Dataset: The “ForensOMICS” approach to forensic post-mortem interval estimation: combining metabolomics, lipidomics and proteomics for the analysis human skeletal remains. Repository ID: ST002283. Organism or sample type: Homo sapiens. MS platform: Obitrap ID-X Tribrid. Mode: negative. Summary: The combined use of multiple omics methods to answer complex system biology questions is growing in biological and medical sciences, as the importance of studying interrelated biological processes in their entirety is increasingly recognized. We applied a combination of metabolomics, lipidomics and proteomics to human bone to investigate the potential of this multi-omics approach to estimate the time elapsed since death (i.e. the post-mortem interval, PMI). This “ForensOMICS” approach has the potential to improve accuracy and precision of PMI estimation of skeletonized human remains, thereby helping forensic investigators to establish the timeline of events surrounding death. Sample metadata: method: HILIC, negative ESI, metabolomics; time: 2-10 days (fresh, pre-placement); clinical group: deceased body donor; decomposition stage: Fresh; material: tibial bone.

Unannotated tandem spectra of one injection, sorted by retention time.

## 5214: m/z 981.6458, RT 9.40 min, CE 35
10-50%: m/z 97.093	99.862	100.953	123.849	126.887	151.162	209.117	226.884	255.064	281.248	295.702	299.912	617.607	935.670
50-100%: m/z 112.985	785.652

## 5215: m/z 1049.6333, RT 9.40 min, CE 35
50-100%: m/z 102.956	112.046	112.985	130.149	159.201

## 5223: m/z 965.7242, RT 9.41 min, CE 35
0-10%: m/z 98.120	103.105	105.020
10-50%: m/z 142.161	144.851	148.935	157.085	160.209	186.850	204.102	235.294	266.088	303.669	457.538	539.478	663.629	801.621
50-100%: m/z 255.232	281.247

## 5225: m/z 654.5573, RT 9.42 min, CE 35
50-100%: m/z 78.010	89.881	231.254	459.386	460.372	563.943	588.065	646.896	654.561

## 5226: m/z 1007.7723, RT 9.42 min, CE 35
10-50%: m/z 102.026	136.015	155.845	185.929	319.271	588.947
50-100%: m/z 281.247	650.386

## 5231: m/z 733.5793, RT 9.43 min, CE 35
0-10%: m/z 101.096	107.918	123.884	147.050	169.032	230.232
10-50%: m/z 112.985	180.136	220.238	259.132	360.445	449.222	555.335	597.385	645.524	687.431
50-100%: m/z 627.518	687.575

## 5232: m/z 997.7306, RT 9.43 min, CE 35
10-50%: m/z 104.114	144.181	206.812	211.122	281.247	351.917	418.956	458.139	569.731	706.893	741.057	987.530
50-100%: m/z 819.583

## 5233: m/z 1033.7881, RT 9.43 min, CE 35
10-50%: m/z 103.894	106.040
50-100%: m/z 112.985	123.854	193.073	198.156	209.991	281.246	363.075	480.215	565.009	582.886	943.583

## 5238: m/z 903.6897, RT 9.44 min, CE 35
50-100%: m/z 122.038	194.227	203.208	210.236	324.269	404.202	435.806	776.425	902.181

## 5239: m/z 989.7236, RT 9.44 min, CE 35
10-50%: m/z 113.936	155.053	186.819	225.176	282.322	454.807	603.685	691.848	701.619
50-100%: m/z 943.783

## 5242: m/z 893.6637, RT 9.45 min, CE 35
50-100%: m/z 123.886	142.898	248.257	269.833	422.109	569.517	834.654

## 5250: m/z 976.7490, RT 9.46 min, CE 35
50-100%: m/z 100.965	104.120	105.873	108.121	109.114	111.924	133.025	134.928	137.137	147.165	191.791	365.104	508.149	615.542

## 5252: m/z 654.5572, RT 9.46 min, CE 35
50-100%: m/z 78.093	86.962	105.131	119.871	121.007	126.972	182.787	247.050	567.113	595.550

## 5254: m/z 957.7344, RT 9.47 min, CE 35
10-50%: m/z 115.874	117.146	123.951	128.107	182.228	222.863	232.857	254.931	287.757	412.706	506.022	769.602	779.539
50-100%: m/z 821.580	911.646

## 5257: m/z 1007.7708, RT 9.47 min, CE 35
10-50%: m/z 114.127
50-100%: m/z 133.873	255.233	275.917	278.814	279.231	281.246	497.192	704.200	787.625	943.782

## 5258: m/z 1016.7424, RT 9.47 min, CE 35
0-10%: m/z 101.024	339.092	392.389	435.193	648.625	792.666
50-100%: m/z 972.731

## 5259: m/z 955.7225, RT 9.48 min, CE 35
0-10%: m/z 96.959	117.980	119.915	123.865	182.969	183.118	326.021	444.794	512.194	538.780	759.530	794.319
10-50%: m/z 802.579	819.582
50-100%: m/z 777.543	909.645

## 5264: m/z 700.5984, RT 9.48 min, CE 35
10-50%: m/z 101.928	111.859	155.154	191.813	433.741	453.137	456.431	466.927	522.347	632.327
50-100%: m/z 654.443	700.601

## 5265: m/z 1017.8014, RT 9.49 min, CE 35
10-50%: m/z 103.970	114.924	161.001	161.974	306.800	612.538	648.348	684.845	711.078
50-100%: m/z 281.247

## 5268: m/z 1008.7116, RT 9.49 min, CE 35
10-50%: m/z 104.135	120.015	123.930	149.173	212.224	398.895	458.784	480.209
50-100%: m/z 972.732	1008.707

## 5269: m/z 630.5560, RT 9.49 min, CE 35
50-100%: m/z 102.140	220.075	221.877	254.774	398.468	465.934

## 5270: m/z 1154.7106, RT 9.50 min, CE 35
10-50%: m/z 108.953	112.985	125.036	129.942	200.011	653.570	662.387	665.832	743.687	863.835	884.283	891.838	1060.780
50-100%: m/z 972.729

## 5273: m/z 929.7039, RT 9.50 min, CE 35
50-100%: m/z 105.871	128.014	149.902	166.135	210.092	221.971	226.192	255.034	427.383	552.352	722.105	890.351

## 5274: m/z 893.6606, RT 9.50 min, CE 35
10-50%: m/z 93.880	96.087	106.132	106.137	110.128	120.903
50-100%: m/z 148.083	368.673	370.941	377.859	542.838	717.266

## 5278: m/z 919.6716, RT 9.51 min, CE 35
0-10%: m/z 100.933	158.974	609.508
10-50%: m/z 873.699
50-100%: m/z 741.604

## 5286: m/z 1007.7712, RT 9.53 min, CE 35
10-50%: m/z 107.038	119.015	123.881	133.164	148.937	150.195	196.941
50-100%: m/z 250.050	255.233	269.174	281.247	313.909	347.210	569.383	726.151	943.784

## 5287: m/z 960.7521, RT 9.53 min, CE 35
10-50%: m/z 97.092
50-100%: m/z 116.136	150.844	156.949	157.848	227.851	228.890	379.110

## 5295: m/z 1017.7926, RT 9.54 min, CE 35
10-50%: m/z 102.140	110.048	112.111	117.969	118.871	123.843	135.053	176.210
50-100%: m/z 151.058	197.991	255.232	281.246	343.760	364.399	583.648	733.137	750.173	828.867

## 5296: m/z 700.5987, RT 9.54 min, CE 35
50-100%: m/z 106.131	180.849	225.207	253.879	457.989	522.346	654.440	660.349	698.592	700.603

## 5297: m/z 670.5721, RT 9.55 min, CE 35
50-100%: m/z 246.247	251.175	340.085	454.889	564.116	604.780	644.934

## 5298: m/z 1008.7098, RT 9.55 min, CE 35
10-50%: m/z 111.990	117.160	137.184	155.809	183.228	203.149	207.026	242.179	303.160	331.034	704.092	937.080
50-100%: m/z 972.730	1008.707

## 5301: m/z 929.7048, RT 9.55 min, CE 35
10-50%: m/z 95.017	159.872	164.077	165.086	173.203
50-100%: m/z 209.000	253.216	318.283	349.400	700.537	830.710

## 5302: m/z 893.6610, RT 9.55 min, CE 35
10-50%: m/z 93.081
50-100%: m/z 123.879	133.094	299.982	425.853	465.737	634.977	730.107	746.119	786.452	821.433

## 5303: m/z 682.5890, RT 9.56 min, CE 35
10-50%: m/z 172.124	365.356	469.729	562.448	631.449
50-100%: m/z 636.591

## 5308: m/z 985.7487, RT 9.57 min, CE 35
50-100%: m/z 122.068	130.831	142.026	207.145	208.969	212.181	219.834	234.861	289.099	305.889	328.198	329.765	869.820	934.664	954.078

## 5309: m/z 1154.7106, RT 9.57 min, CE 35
50-100%: m/z 112.985	115.950	181.049	379.134	382.397	503.824	813.205	937.958	998.421

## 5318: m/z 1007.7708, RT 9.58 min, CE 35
10-50%: m/z 127.164
50-100%: m/z 145.039	161.089	196.798	214.828	281.247	325.386	350.041	367.093	421.433	441.861	444.713	565.166	566.859	902.269	943.788

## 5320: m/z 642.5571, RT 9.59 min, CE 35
10-50%: m/z 121.019	148.839	353.321	379.737	463.273	486.140
50-100%: m/z 464.273	506.321	596.370

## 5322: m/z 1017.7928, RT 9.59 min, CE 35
10-50%: m/z 123.847	129.059	175.085	224.202	228.838	442.476	540.976	568.460	722.055	919.225
50-100%: m/z 281.247

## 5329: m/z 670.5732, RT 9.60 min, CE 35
0-10%: m/z 92.119	107.466	111.444	117.464	123.864	140.773	176.653	639.773
50-100%: m/z 173.404

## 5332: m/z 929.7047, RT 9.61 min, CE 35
10-50%: m/z 123.875	136.905	364.147	427.366	561.331	647.174	676.975	893.097
50-100%: m/z 112.985	801.672

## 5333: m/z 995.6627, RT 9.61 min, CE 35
10-50%: m/z 106.145	180.972	246.118	281.247	283.261	290.984	311.344	332.988	682.238	985.190	992.528
50-100%: m/z 112.985	799.668

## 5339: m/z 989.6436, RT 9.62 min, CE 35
0-10%: m/z 126.136	364.060	470.355	704.425
10-50%: m/z 118.965	943.785
50-100%: m/z 146.960	174.955

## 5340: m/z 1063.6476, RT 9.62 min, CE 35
0-10%: m/z 102.895
10-50%: m/z 123.955	125.031	128.090	145.107	151.979	159.932	237.916	248.959	255.853	367.741	401.933	485.755	837.524	990.517
50-100%: m/z 112.985

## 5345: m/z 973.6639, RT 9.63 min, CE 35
0-10%: m/z 98.961	117.851
10-50%: m/z 130.983	158.978	162.866	181.799	184.817	187.140	209.924	305.067	374.056	441.445	460.468	500.485	777.551	794.558	909.643
50-100%: m/z 795.560

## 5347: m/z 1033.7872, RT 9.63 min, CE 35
50-100%: m/z 118.007	129.831	192.048	557.053

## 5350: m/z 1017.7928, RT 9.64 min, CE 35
10-50%: m/z 101.926	116.015	119.953	129.967	145.042
50-100%: m/z 134.952	220.281	281.247	328.973	383.928	609.547	939.029	954.949	984.677

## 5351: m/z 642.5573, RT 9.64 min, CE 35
10-50%: m/z 123.878	230.939	300.322	302.311	381.779	463.271	467.130	483.900	505.318
50-100%: m/z 464.274	506.320	596.370

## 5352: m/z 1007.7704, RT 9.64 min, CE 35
10-50%: m/z 162.190	171.158	217.899
50-100%: m/z 192.928	462.985	728.239	738.298	881.129	941.004	943.787	952.989

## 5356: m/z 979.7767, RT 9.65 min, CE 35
0-10%: m/z 110.005	118.980	151.123
10-50%: m/z 164.926	193.796	202.962	293.206	593.936	626.523	801.568
50-100%: m/z 933.666

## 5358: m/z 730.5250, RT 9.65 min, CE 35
0-10%: m/z 141.041	184.042	257.153	261.131	322.289	341.812	375.236	447.276	480.295	489.326	556.741	604.369	648.984
10-50%: m/z 558.409	730.525
50-100%: m/z 462.285	552.334	594.381	684.430
